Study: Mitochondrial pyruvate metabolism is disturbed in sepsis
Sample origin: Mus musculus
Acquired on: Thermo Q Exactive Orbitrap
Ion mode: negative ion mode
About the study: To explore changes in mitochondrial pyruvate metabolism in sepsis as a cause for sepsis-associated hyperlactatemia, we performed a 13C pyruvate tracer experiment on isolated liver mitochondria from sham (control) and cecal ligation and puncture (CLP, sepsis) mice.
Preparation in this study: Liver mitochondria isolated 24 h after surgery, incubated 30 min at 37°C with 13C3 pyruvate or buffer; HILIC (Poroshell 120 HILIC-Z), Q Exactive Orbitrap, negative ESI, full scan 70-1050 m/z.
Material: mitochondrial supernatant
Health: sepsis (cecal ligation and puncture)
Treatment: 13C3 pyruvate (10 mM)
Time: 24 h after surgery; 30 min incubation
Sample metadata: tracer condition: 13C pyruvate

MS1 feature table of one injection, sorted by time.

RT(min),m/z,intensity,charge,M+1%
28.49,371.326,4.5e6,-,-
28.49,185.154,2.6e6,-,-
28.49,387.240,5.2e5,-,-
28.50,452.385,4.2e5,-,-
28.53,453.296,6.7e5,-,-
28.53,467.312,4.8e5,-,-
28.55,137.024,3.3e5,-,-
28.55,266.211,1.0e7,-,-
28.55,393.274,1.6e6,1,24
28.55,302.188,1.3e6,1,31
28.55,451.317,8.1e5,-,-
28.55,313.220,3.3e5,-,-
28.56,302.232,1.3e6,-,-
28.56,423.285,1.1e6,1,26
28.57,272.222,5.3e5,-,-
28.57,362.195,4.5e5,-,-
28.57,465.296,4.3e5,-,-
28.57,212.070,3.7e5,-,-
28.57,212.080,3.2e5,-,-
28.58,233.154,3.4e6,-,-
28.58,347.204,6.3e5,-,-
28.58,435.322,4.3e5,-,-
28.58,399.241,4.1e5,-,-
28.58,533.432,4.1e5,-,-
28.59,265.147,1.2e7,-,-
28.59,266.211,1.1e7,1,17
28.60,363.263,1.1e6,1,24
28.60,349.284,7.0e5,-,-
28.60,352.211,4.4e5,-,-
28.61,411.285,2.3e6,1,24
28.61,382.258,8.7e5,-,-
28.62,477.333,1.8e6,1,31
28.62,351.235,4.0e5,-,-
28.62,495.307,3.4e5,-,-
28.63,346.200,2.5e6,-,-
28.63,417.311,5.4e5,-,-
28.63,453.288,4.2e5,-,-
28.63,304.185,4.0e5,-,-
28.63,368.152,3.9e5,-,-
28.63,378.263,3.3e5,-,-
28.64,279.195,8.4e5,-,-
28.64,298.237,4.2e5,-,-
28.64,134.025,3.4e5,-,-
28.65,311.221,9.8e5,-,-
28.65,253.092,3.3e5,-,-
28.66,322.237,8.3e5,-,-
28.66,493.364,4.5e5,-,-
28.66,96.960,4.3e5,-,-
28.67,354.263,1.7e6,1,20
28.67,269.211,1.2e6,1,23
28.67,266.147,9.4e5,-,-
28.67,234.157,5.0e5,-,-
28.69,429.332,4.6e5,-,-
28.69,347.149,4.0e5,-,-
28.70,267.143,5.8e6,1,14
28.70,401.301,6.0e5,-,-
28.71,299.232,2.9e6,1,19
28.71,350.231,1.9e6,-,-
28.71,429.296,1.5e6,1,25
28.71,423.321,1.1e6,1,26
28.71,384.274,1.0e6,-,-
28.71,309.253,8.6e5,-,-
28.71,295.238,7.2e5,-,-
28.71,96.960,6.1e5,-,-
28.71,368.326,5.0e5,-,-
28.71,399.293,3.6e5,-,-
28.71,318.206,3.5e5,-,-
28.71,354.282,3.4e5,-,-
28.71,495.354,3.2e5,-,-
28.72,436.317,1.5e6,-,-
28.73,335.209,3.7e5,-,-
28.74,265.154,7.1e5,-,-
28.74,536.406,3.4e5,-,-
28.75,415.316,1.2e6,1,25
28.75,398.290,1.2e6,-,-
28.75,170.155,3.3e5,-,-
28.75,505.327,3.2e5,-,-
28.75,461.301,3.2e5,-,-
28.76,333.253,3.3e5,-,-
28.78,372.274,3.3e5,-,-
28.78,262.180,1.1e6,-,-
28.78,379.258,6.9e5,-,-
28.78,419.254,6.1e5,-,-
28.78,457.327,5.7e5,-,-
28.78,437.320,3.9e5,-,-
28.78,313.248,3.5e5,-,-
28.79,197.154,1.2e6,-,-
28.80,399.285,2.7e6,-,-
28.81,370.258,1.2e6,1,22
28.81,353.250,6.5e5,-,-
28.81,254.248,6.1e5,-,-
28.82,444.307,1.1e6,-,-
28.82,480.344,5.4e5,-,-
28.83,384.285,6.5e5,-,-
28.83,400.288,5.9e5,-,-
28.83,247.169,5.6e5,-,-
28.83,358.277,3.2e5,-,-
28.83,250.180,3.2e5,-,-
28.83,507.344,3.1e5,-,-
28.84,352.247,2.9e6,-,-
